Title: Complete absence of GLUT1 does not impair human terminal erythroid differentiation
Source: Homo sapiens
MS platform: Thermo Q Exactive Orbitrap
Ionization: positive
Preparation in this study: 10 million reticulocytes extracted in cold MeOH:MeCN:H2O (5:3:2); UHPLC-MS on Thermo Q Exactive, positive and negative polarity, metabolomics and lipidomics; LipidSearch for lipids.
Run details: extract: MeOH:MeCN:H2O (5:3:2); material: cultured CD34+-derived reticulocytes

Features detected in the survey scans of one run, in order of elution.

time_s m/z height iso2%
3 85.0893 1.1e4 -
4 167.9983 1.1e4 -
4 103.0394 8.9e3 -
4 113.0349 7.8e3 -
5 86.0845 9.9e3 -
6 197.1534 8.2e3 -
6 95.9740 7.7e3 -
7 213.1595 1.1e4 -
7 254.0833 8.7e3 -
7 160.9716 1.3e4 -
7 79.5202 9.7e3 -
7 111.0098 8.8e3 -
7 143.9625 8.6e3 -
8 277.8595 9.3e3 -
9 152.0472 7.9e3 -
9 70.9426 7.5e3 -
9 101.0117 1.3e4 -
9 137.0596 1.0e4 -
11 593.1565 1.1e4 -
11 129.0529 8.7e3 -
13 101.0119 1.6e4 -
13 596.1360 9.3e3 -
13 239.1055 9.3e3 -
13 152.0704 1.3e4 -
13 629.1942 1.1e4 -
13 183.1377 1.0e4 -
13 289.2008 9.9e3 -
13 269.2470 9.1e3 -
13 172.1693 9.0e3 -
13 112.0635 8.6e3 -
13 447.1162 8.5e3 -
13 126.0663 8.3e3 -
13 173.1170 7.7e3 -
14 154.0972 1.1e4 -
14 142.0974 9.5e3 -
14 213.1483 9.1e3 -
14 324.2163 8.6e3 -
14 207.9850 8.2e3 -
14 156.9745 7.3e3 -
14 120.0557 9.3e3 -
